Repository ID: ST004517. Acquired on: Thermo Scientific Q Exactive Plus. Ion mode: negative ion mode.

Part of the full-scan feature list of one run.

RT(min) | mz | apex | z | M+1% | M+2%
14.84 | 421.227 | 1.7e5 | 1 | 23 | -
14.84 | 586.505 | 1.4e5 | 1 | 37 | -
14.86 | 132.868 | 1.5e5 | - | - | -
14.86 | 365.246 | 9.2e4 | - | - | -
14.86 | 134.865 | 8.7e4 | - | - | -
14.86 | 475.343 | 1.3e5 | 1 | 37 | -
14.88 | 106.041 | 7.6e5 | - | - | -
14.88 | 397.226 | 2.1e5 | 1 | 20 | 4
14.88 | 606.241 | 6.2e5 | 1 | 42 | 20
14.88 | 625.516 | 1.6e5 | 1 | 45 | 10
14.88 | 479.359 | 1.5e5 | 1 | 30 | 6
14.88 | 503.214 | 1.4e5 | 1 | 37 | 13
14.88 | 518.370 | 9.6e4 | 1 | 32 | -
14.89 | 124.002 | 8.3e5 | - | - | -
14.90 | 329.249 | 1.3e5 | 1 | 25 | -
14.93 | 325.184 | 7.8e5 | 1 | 18 | 4
14.93 | 106.041 | 2.7e5 | - | - | -
14.93 | 375.185 | 2.3e5 | 1 | 21 | 10
14.93 | 421.191 | 9.7e4 | 1 | 24 | 10
14.95 | 89.024 | 1.8e5 | - | - | -
14.95 | 101.981 | 4.4e5 | - | - | -
14.95 | 191.008 | 4.3e5 | - | - | -
14.97 | 169.026 | 5.5e5 | - | - | -
14.97 | 146.966 | 1.8e5 | - | - | -
15.01 | 402.301 | 1.2e5 | 1 | 35 | -
15.02 | 173.979 | 1.4e5 | - | - | -
15.03 | 298.006 | 2.3e5 | - | - | -
15.03 | 168.987 | 1.5e5 | - | - | -
15.03 | 258.995 | 1.0e5 | - | - | -
15.04 | 441.253 | 1.2e5 | 1 | 20 | -
15.04 | 549.365 | 1.0e5 | 1 | 34 | 7
15.06 | 106.041 | 8.9e5 | - | - | -
15.09 | 144.923 | 6.2e5 | - | - | -
15.10 | 368.317 | 1.0e5 | 1 | 24 | -
15.13 | 106.041 | 5.9e5 | - | - | -
15.14 | 428.317 | 1.4e5 | 1 | 30 | -
15.17 | 106.041 | 6.3e5 | - | - | -
15.18 | 481.157 | 1.3e5 | 1 | 32 | 14
15.18 | 299.259 | 1.2e5 | 1 | 18 | -
15.18 | 124.002 | 5.8e5 | - | - | -
15.20 | 372.312 | 1.0e5 | 1 | 20 | -
15.21 | 106.041 | 7.2e5 | 1 | 6 | -
15.22 | 169.025 | 5.5e5 | - | - | -
15.22 | 394.332 | 3.9e5 | 1 | 26 | 3
15.22 | 355.158 | 2.9e5 | 1 | 22 | -
15.22 | 475.328 | 1.0e5 | 1 | 26 | -
15.22 | 132.868 | 9.2e4 | - | - | -
15.24 | 325.184 | 8.2e5 | 1 | 19 | 4
15.24 | 116.928 | 5.8e5 | - | - | -
15.24 | 231.932 | 5.1e5 | - | - | -
15.24 | 116.921 | 3.4e5 | 1 | 6 | 5
15.24 | 293.179 | 2.4e5 | 1 | 14 | 4
15.24 | 586.505 | 2.1e5 | 1 | 40 | 9
15.24 | 101.934 | 2.1e5 | 1 | 6 | -
15.24 | 265.148 | 1.9e5 | 1 | 11 | -
15.24 | 128.035 | 1.1e5 | - | - | -
15.24 | 529.305 | 1.1e5 | 1 | 29 | -
15.24 | 187.942 | 1.0e5 | - | - | -
15.24 | 311.169 | 9.3e4 | 1 | 21 | -
15.25 | 339.200 | 1.6e5 | 1 | 25 | 4
15.25 | 113.926 | 1.3e5 | - | - | -
15.25 | 255.233 | 1.2e5 | - | - | -
15.25 | 493.336 | 1.0e5 | 1 | 29 | -
15.25 | 107.036 | 9.5e4 | - | - | -
15.26 | 616.516 | 4.4e5 | 1 | 40 | 9
15.26 | 481.157 | 2.3e5 | 1 | 35 | 16
15.27 | 719.547 | 1.5e5 | 1 | 50 | 16
15.28 | 84.991 | 2.5e5 | - | - | -
15.30 | 124.002 | 3.9e5 | 1 | 3 | -
15.30 | 101.981 | 2.2e5 | - | - | -
15.30 | 191.008 | 1.9e5 | 1 | 7 | -
15.30 | 90.010 | 1.3e5 | - | - | -
15.30 | 655.527 | 1.1e5 | 1 | 38 | 8
15.30 | 107.036 | 1.1e5 | - | - | -
15.30 | 131.036 | 1.1e5 | 1 | 6 | -
15.30 | 145.052 | 8.9e4 | 1 | 8 | -
15.31 | 146.966 | 1.2e5 | - | - | -
15.31 | 633.506 | 1.0e5 | 1 | 34 | -
15.35 | 144.923 | 1.1e6 | - | - | -
15.35 | 459.348 | 1.0e6 | 1 | 31 | 5
15.35 | 281.249 | 1.6e5 | 1 | 20 | -
15.35 | 381.174 | 1.4e5 | 1 | 24 | -
15.35 | 265.148 | 1.3e5 | 1 | 12 | 4
15.35 | 293.179 | 1.2e5 | 1 | 14 | -
15.35 | 339.200 | 9.2e4 | 1 | 22 | -
15.35 | 579.499 | 8.7e4 | 1 | 40 | -
15.37 | 124.002 | 2.4e5 | - | - | -
15.39 | 84.991 | 2.0e5 | - | - | -
15.39 | 146.966 | 9.7e4 | - | - | -
15.42 | 84.991 | 2.1e5 | - | - | -
15.42 | 131.036 | 1.4e5 | - | - | -
15.42 | 90.010 | 1.2e5 | - | - | -
15.42 | 107.036 | 1.2e5 | - | - | -
15.44 | 84.991 | 1.9e5 | - | - | -
15.47 | 106.041 | 1.1e6 | 1 | 6 | -
15.49 | 101.981 | 1.8e5 | - | - | -
15.51 | 191.008 | 2.2e5 | 1 | 7 | -
15.51 | 337.206 | 1.2e5 | 1 | 17 | -
15.52 | 169.025 | 5.7e5 | - | - | -
15.52 | 106.041 | 4.6e5 | - | - | -
